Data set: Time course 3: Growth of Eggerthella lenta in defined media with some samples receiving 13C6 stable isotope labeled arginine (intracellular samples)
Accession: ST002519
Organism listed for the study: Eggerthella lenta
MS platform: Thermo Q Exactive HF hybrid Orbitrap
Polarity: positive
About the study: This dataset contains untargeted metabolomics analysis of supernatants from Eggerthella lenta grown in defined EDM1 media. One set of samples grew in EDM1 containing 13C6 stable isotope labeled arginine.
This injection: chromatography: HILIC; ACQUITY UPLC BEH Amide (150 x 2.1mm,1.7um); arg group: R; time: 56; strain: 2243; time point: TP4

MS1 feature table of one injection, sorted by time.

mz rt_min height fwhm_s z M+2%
148.0969 7.86 4.8e5 5 1 -
105.0448 7.86 1.7e5 20 - -
107.0703 7.86 9.6e4 33 - -
164.9301 7.86 9.2e4 18 - -
213.8676 7.86 4.2e4 5 - -
70.0653 7.87 4.8e5 4 - -
214.9720 7.87 1.8e5 10 - -
213.2128 7.87 1.7e5 10 - -
101.1074 7.87 1.6e5 39 - -
107.9668 7.87 1.1e5 9 - -
139.0502 7.87 4.7e4 7 - -
127.0502 7.87 4.7e4 4 - -
562.3441 7.87 4.6e4 24 2 -
134.0812 7.87 4.6e4 5 - -
80.9479 7.87 4.2e4 20 - -
85.0761 7.88 1.5e5 5 - -
214.0498 7.88 6.5e4 19 - -
174.1279 7.88 6.0e4 61 - -
78.0422 7.88 5.2e4 6 - -
171.1856 7.89 1.8e5 4 - -
119.0856 7.89 5.6e4 19 - -
214.0400 7.89 5.5e4 13 - -
182.1905 7.89 4.4e4 35 - -
198.1768 7.90 2.1e5 10 - -
196.1560 7.90 9.5e4 12 - -
198.1957 7.90 6.2e4 7 - -
133.0318 7.90 5.0e4 25 - -
189.1348 7.91 6.0e5 8 1 -
231.0911 7.91 6.2e4 8 - -
214.0671 7.94 1.9e5 10 - -
158.0217 7.94 6.8e4 7 - -
198.1768 7.95 2.3e5 2 - -
70.0652 7.95 4.1e5 5 - -
196.1615 7.95 2.5e5 22 - -
111.0918 7.95 2.4e5 29 - -
214.0637 7.95 1.3e5 11 - -
197.1675 7.95 8.6e4 25 - -
169.1447 7.95 4.9e4 10 - -
158.1655 7.95 4.2e4 44 - -
90.0550 7.96 4.9e5 5 - -
139.1231 7.96 4.1e5 31 - -
60.0446 7.96 3.4e5 4 - -
214.0346 7.96 2.7e5 6 - -
100.1121 7.96 1.7e5 21 - -
101.0791 7.96 1.4e5 54 - -
170.1289 7.96 1.3e5 16 - -
107.9669 7.96 1.2e5 7 - -
169.0886 7.96 8.3e4 4 - -
167.1543 7.96 7.6e4 40 - -
98.0965 7.96 7.0e4 43 - -
119.0854 7.96 6.2e4 2 - -
239.1062 7.96 6.1e4 3 - -
209.9460 7.96 5.4e4 22 - -
196.1212 7.96 5.3e4 11 - -
186.9812 7.96 5.2e4 26 - -
183.1497 7.96 5.0e4 26 - -
92.0370 7.97 2.3e5 32 - -
97.9688 7.97 1.1e5 14 - -
61.0398 7.97 9.7e4 19 - -
116.1071 7.97 7.7e4 51 - -
167.1292 7.97 6.2e4 14 - -
196.2192 7.97 5.6e4 27 - -
124.0757 7.97 5.0e4 10 - -
228.2321 7.97 4.2e4 17 - -
214.1468 8.00 3.1e5 27 - -
134.0602 8.00 2.2e5 10 1 -
64.0159 8.00 1.1e5 16 - -
126.1027 8.00 1.1e5 18 - -
215.1027 8.00 1.0e5 7 - -
184.1813 8.00 7.4e4 10 - -
219.0482 8.00 5.6e4 16 - -
274.2742 8.00 4.2e4 9 - -
158.0239 8.01 1.2e5 8 - -
208.1805 8.01 5.5e4 10 - -
154.1340 8.01 4.7e4 17 - -
141.1024 8.01 4.5e4 19 - -
132.0769 8.02 5.7e5 4 1 -
189.1236 8.02 1.2e5 4 - -
90.0551 8.03 7.3e5 11 1 -
169.1040 8.03 1.0e5 6 - -
134.0190 8.03 8.2e4 4 - -
78.0422 8.03 5.1e4 9 - -
261.1447 8.03 4.3e4 6 - -
217.1294 8.03 3.4e5 3 - -
211.9625 8.03 8.7e4 2 - -
60.0446 8.04 2.7e5 3 - -
213.2072 8.04 9.9e4 5 - -
155.1180 8.04 5.4e4 19 - -
196.1559 8.06 9.6e4 4 - -
214.9776 8.06 8.2e4 10 - -
214.2037 8.06 5.3e4 14 - -
212.2120 8.06 5.0e4 21 - -
180.9897 8.06 4.3e4 15 - -
128.1184 8.07 2.6e5 16 - -
141.1388 8.07 6.7e4 26 - -
182.1654 8.07 6.1e4 20 - -
124.0871 8.08 1.5e5 39 - -
113.9638 8.08 1.0e5 19 - -
213.9730 8.08 5.0e4 9 - -
139.9634 8.08 4.9e4 17 - -
180.1499 8.08 4.8e4 26 - -
77.0389 8.09 6.6e5 6 - -
120.1034 8.09 2.8e5 10 - -
214.1120 8.09 2.1e5 8 - -
97.9688 8.09 1.3e5 30 - -
214.0568 8.09 8.5e4 11 - -
198.1957 8.09 6.4e4 4 - -
127.0867 8.09 5.1e4 59 - -
287.8889 8.09 4.2e4 17 - -
214.0352 8.10 1.7e5 3 - -
214.9717 8.10 1.4e5 15 - -
159.9694 8.10 1.4e5 21 - -
220.1702 8.10 5.3e4 21 - -
214.0538 8.11 7.4e4 19 - -
214.1268 8.11 7.0e4 16 - -
314.8501 8.11 4.6e4 15 - -
214.0315 8.12 3.1e5 34 - -
214.1437 8.12 1.7e5 4 - -
138.9955 8.12 5.7e4 23 - -
196.1182 8.12 5.6e4 28 - -
199.9754 8.12 5.3e4 13 - -
172.9566 8.12 5.2e4 18 - -
277.9103 8.12 5.0e4 20 - -
218.1533 8.12 4.5e4 8 - -
195.1233 8.12 4.2e4 18 - -
70.0652 8.13 3.1e5 9 - -
60.0558 8.13 8.8e4 28 - -
77.0374 8.13 8.1e4 7 - -
228.2323 8.14 4.2e4 12 - -
196.1836 8.15 8.6e4 42 - -
196.1522 8.15 6.7e4 20 - -
129.1023 8.16 1.8e5 7 - -
199.1305 8.16 1.2e5 3 - -
214.2105 8.16 4.9e4 8 - -
159.1494 8.16 4.1e4 20 - -
288.1015 8.17 5.5e5 3 - -
129.0660 8.17 3.1e5 4 - -
84.0444 8.17 1.4e5 2 - -
152.0475 8.17 7.4e4 59 - -
198.1959 8.17 6.8e4 7 - -
77.0389 8.18 6.9e5 7 - -
189.1236 8.18 2.7e5 3 - -
146.0272 8.18 1.9e5 5 - -
228.1967 8.18 1.4e5 42 - -
214.0604 8.18 1.1e5 7 - -
305.0701 8.18 1.0e5 7 - -
214.1225 8.18 9.9e4 24 - -
293.9439 8.18 7.3e4 8 - -
292.0354 8.18 4.3e4 4 - -
164.0296 8.19 5.9e5 9 1 -
84.0445 8.19 5.1e5 2 - -
434.0835 8.19 4.4e5 5 1 23
412.1016 8.19 4.1e5 4 1 30
214.1089 8.19 4.1e5 3 - -
293.0434 8.19 3.6e5 5 1 -
121.0626 8.19 3.5e5 4 - -
199.0692 8.19 3.5e5 6 1 -
70.0652 8.19 3.0e5 4 1 -
197.0897 8.19 2.9e5 3 - -
214.0669 8.19 2.3e5 3 - -
177.0870 8.19 2.1e5 7 - -
249.0170 8.19 2.1e5 5 - -
456.0657 8.19 2.0e5 5 - -
105.0448 8.19 1.8e5 17 - -
411.0935 8.19 1.8e5 4 - -
204.9908 8.19 1.7e5 5 - -
196.1801 8.19 1.6e5 12 - -
163.0537 8.19 1.5e5 4 - -
217.1187 8.19 1.1e5 3 - -
433.0756 8.19 1.1e5 4 - -
125.0711 8.19 1.1e5 61 - -
182.0816 8.19 1.0e5 6 - -
607.0612 8.19 9.3e4 4 - -
120.4358 8.19 8.8e4 2 - -
228.1051 8.19 7.8e4 59 - -
130.1592 8.19 7.1e4 50 - -
103.0521 8.19 7.1e4 3 - -
304.9576 8.19 7.0e4 7 - -
196.1874 8.19 6.2e4 9 - -
391.0203 8.19 6.2e4 7 - -
95.0604 8.19 6.1e4 4 - -
213.0640 8.19 5.8e4 2 - -
112.0757 8.19 5.6e4 8 - -
116.0727 8.19 5.0e4 9 - -
609.0619 8.19 4.5e4 4 - -
438.0799 8.19 4.5e4 4 - -
115.0949 8.19 4.4e4 10 - -
214.1485 8.20 3.2e5 11 - -
315.0251 8.20 2.5e5 6 - -
112.0870 8.20 2.5e5 4 - -
198.1769 8.20 2.2e5 10 - -
214.0287 8.20 2.1e5 3 - -
304.0361 8.20 1.3e5 2 - -
333.1485 8.20 1.1e5 4 - -
585.0793 8.20 9.3e4 3 - -
328.1330 8.20 7.5e4 4 - -
119.0856 8.20 6.5e4 16 - -
196.2211 8.20 5.9e4 5 - -
274.2743 8.20 4.7e4 8 - -
209.0923 8.20 4.6e4 12 - -
218.2120 8.20 4.5e4 28 - -
203.1140 8.22 7.3e5 4 1 -
173.0921 8.22 2.0e5 3 - -
298.2243 8.22 6.6e4 3 - -
282.9756 8.22 5.0e4 5 - -
156.0769 8.22 4.5e4 6 - -
458.0660 8.22 4.3e4 3 - -
175.1192 8.23 3.0e5 7 - -
122.0813 8.23 2.1e5 12 - -
88.0758 8.23 2.0e5 27 - -
227.1388 8.23 7.7e4 3 - -
197.1684 8.23 7.5e4 6 - -
196.1561 8.23 7.4e4 6 - -
133.0972 8.23 7.4e4 3 - -
74.0630 8.23 4.7e4 4 - -
184.0720 8.24 9.8e4 3 - -
169.0585 8.24 9.6e4 3 - -
159.0267 8.24 5.9e4 12 - -
139.0503 8.24 5.4e4 15 - -
150.1126 8.24 5.0e4 10 - -
118.0689 8.24 4.5e4 8 - -
215.0112 8.24 4.3e4 8 - -
214.1441 8.25 2.0e5 4 - -
148.0429 8.25 8.3e4 6 - -
192.1019 8.25 6.0e4 30 - -
178.0353 8.25 4.2e4 24 - -
60.0446 8.26 3.0e5 2 - -
165.0637 8.26 5.2e4 9 - -
114.0915 8.27 3.5e5 43 - -
95.0492 8.27 2.6e5 40 - -
161.0923 8.27 1.7e5 3 - -
219.9908 8.27 1.6e5 9 - -
241.9721 8.27 1.4e5 7 - -
142.9482 8.27 1.1e5 35 - -
214.0600 8.27 1.0e5 14 - -
196.1200 8.27 6.3e4 12 - -
214.2043 8.27 5.7e4 6 - -
218.1534 8.27 4.8e4 17 - -
239.1496 8.27 4.3e4 3 - -
209.9618 8.27 4.3e4 5 - -
77.0389 8.28 7.3e5 6 - -
196.1615 8.28 2.5e5 11 - -
113.9638 8.28 9.4e4 21 - -
119.0856 8.28 6.4e4 7 - -
263.9548 8.28 5.5e4 6 - -
60.0446 8.29 3.0e5 5 - -
161.1286 8.29 2.1e5 4 - -
88.0757 8.29 1.8e5 5 - -
140.1435 8.29 1.3e5 3 - -
159.1211 8.29 6.4e4 48 - -
250.1778 8.29 5.7e4 19 - -
196.1526 8.29 5.5e4 3 - -
159.1493 8.29 4.4e4 9 - -
214.0290 8.30 2.1e5 2 - -
213.2070 8.31 7.3e4 5 - -
217.1294 8.32 5.2e5 3 - -
214.0706 8.32 3.7e5 6 - -
245.1612 8.32 3.1e5 4 - -
76.0394 8.32 2.2e5 4 - -
120.0033 8.32 6.5e4 5 - -
216.0762 8.32 5.9e4 7 - -
213.9675 8.32 5.3e4 7 - -
78.0422 8.32 4.8e4 6 - -
90.0550 8.33 2.8e5 3 - -
157.0973 8.33 1.8e5 4 - -
158.0240 8.33 1.3e5 5 - -
158.0813 8.33 1.1e5 3 - -
197.9467 8.33 9.4e4 5 - -
196.1174 8.34 5.3e4 8 - -
214.1456 8.36 2.8e5 4 - -
198.1814 8.36 1.5e5 6 - -
247.1289 8.36 1.3e5 4 - -
215.0806 8.36 8.7e4 9 - -
216.0733 8.36 5.1e4 8 - -
213.8668 8.36 4.9e4 10 - -
228.2323 8.36 4.4e4 9 - -
90.0550 8.37 3.7e5 2 - -
365.1057 8.37 2.5e5 3 1 -
494.8122 8.37 2.4e5 7 - -
198.1768 8.37 2.2e5 4 - -
88.0758 8.37 1.8e5 6 - -
492.8173 8.37 5.0e4 4 - -
217.1543 8.38 6.7e4 4 - -
77.0389 8.39 7.0e5 6 - -
124.0871 8.39 1.3e5 95 - -
118.0689 8.39 5.1e4 11 - -
159.0266 8.39 4.9e4 8 - -
121.9663 8.39 4.6e4 14 - -
118.0674 8.41 7.3e4 19 - -
158.0348 8.41 5.2e4 19 - -
195.1227 8.41 4.6e4 17 - -
196.1871 8.41 4.4e4 14 - -
341.0959 8.42 5.7e5 3 - -
60.0446 8.42 2.9e5 5 - -
327.0316 8.42 1.4e5 3 - -
215.1039 8.42 1.2e5 13 - -
210.1971 8.42 8.7e4 10 - -
363.0782 8.42 7.9e4 3 - -
198.1956 8.42 6.9e4 4 - -
373.0337 8.42 4.9e4 3 - -
214.0354 8.43 2.0e5 9 - -
90.0551 8.44 4.2e5 4 - -
75.0999 8.44 2.8e5 8 - -
102.1279 8.44 1.7e5 51 - -
216.0809 8.44 1.2e5 14 - -
139.0503 8.44 4.5e4 7 - -
199.9754 8.44 4.4e4 15 - -
77.0389 8.45 7.5e5 8 1 -
90.9767 8.45 6.9e4 10 - -
143.9592 8.45 5.8e4 45 - -
118.0884 8.45 4.4e4 15 - -
214.1473 8.46 3.1e5 9 - -
196.1561 8.46 8.5e4 10 - -
107.9669 8.46 6.9e4 7 - -
157.0837 8.47 5.9e4 18 - -
74.0996 8.47 5.7e4 7 - -
234.1154 8.47 5.5e4 30 - -
304.8941 8.47 4.5e4 9 - -
214.0705 8.48 4.1e5 3 - -
159.9694 8.48 1.4e5 21 - -
196.1524 8.48 8.3e4 7 - -
223.9881 8.48 7.9e4 55 - -
196.1176 8.48 5.1e4 5 - -
166.0535 8.50 7.1e5 4 1 5
87.0918 8.50 6.0e5 4 - -
196.1615 8.50 2.6e5 8 - -
198.1769 8.50 2.5e5 7 - -
196.1592 8.50 2.1e5 63 - -
231.1029 8.50 8.8e4 35 - -
140.9959 8.50 7.2e4 43 - -
78.0422 8.50 4.4e4 3 - -
180.9897 8.50 4.3e4 31 - -
70.0653 8.51 2.6e5 19 - -
188.0350 8.51 1.5e5 4 - -
114.1278 8.51 4.3e4 18 - -
191.0406 8.52 3.5e5 5 - -
101.0710 8.52 2.2e5 2 - -
242.0227 8.52 2.1e5 4 - -
219.1220 8.52 1.9e5 3 - -
369.0469 8.52 1.8e5 3 - -
214.0637 8.52 1.3e5 23 - -
337.1096 8.52 1.2e5 3 - -
268.9833 8.52 1.2e5 4 - -
161.0922 8.52 5.8e4 3 - -
157.1085 8.52 5.6e4 3 - -
185.0326 8.53 3.8e5 5 - -
315.1276 8.53 3.0e5 2 - -
151.0479 8.53 2.7e5 6 - -
347.0652 8.53 2.1e5 3 - -
152.0319 8.53 2.0e5 6 - -
148.0740 8.53 1.9e5 6 - -
196.1802 8.53 1.6e5 18 - -
215.1042 8.53 1.2e5 12 - -
214.1189 8.53 1.2e5 10 - -
493.1340 8.53 9.3e4 2 - -
119.0856 8.53 7.5e4 15 - -
214.0485 8.53 7.2e4 12 - -
245.9936 8.53 5.9e4 2 - -
371.0478 8.53 4.7e4 2 - -
562.3444 8.53 4.4e4 10 - -
343.2121 8.53 4.2e4 58 - -
214.1294 8.54 7.7e4 6 - -
198.1237 8.54 5.7e4 8 - -
89.1074 8.54 4.2e4 16 - -
198.1768 8.55 2.5e5 6 - -
214.2095 8.55 4.4e4 12 - -
78.0422 8.55 4.2e4 5 - -
72.0808 8.56 6.2e5 2 - -
214.1122 8.56 2.1e5 16 - -
231.1699 8.56 6.8e4 5 - -
251.1755 8.57 4.1e5 5 1 -
203.1394 8.57 2.9e5 5 1 -
147.0696 8.58 1.8e5 3 - -
147.0709 8.58 1.6e5 4 - -
263.1238 8.58 1.5e5 4 - -
130.0445 8.58 9.4e4 5 - -
203.1142 8.58 7.4e4 3 - -
269.1860 8.58 7.0e4 3 - -
147.0653 8.58 6.9e4 6 - -
214.2032 8.58 4.6e4 8 - -
265.0122 8.59 5.4e5 4 - -
92.0370 8.59 1.8e5 21 - -
346.0098 8.59 1.6e5 4 - -
83.0605 8.59 1.5e5 10 - -
370.0550 8.59 1.4e5 3 - -
372.0551 8.59 1.3e5 3 - -
264.0047 8.59 1.3e5 5 - -
319.1323 8.59 1.2e5 3 - -
133.0972 8.59 9.3e4 5 - -
223.0755 8.59 8.9e4 3 - -
156.0769 8.59 8.5e4 4 - -
391.0287 8.59 7.8e4 4 - -
233.1219 8.59 7.3e4 48 - -
394.0373 8.59 7.2e4 2 - -
70.0289 8.59 6.7e4 2 - -
235.0018 8.59 6.5e4 4 - -
121.0649 8.59 6.5e4 13 - -
473.0343 8.59 6.4e4 2 - -
181.1391 8.59 6.2e4 8 - -
182.0927 8.59 5.6e4 3 - -
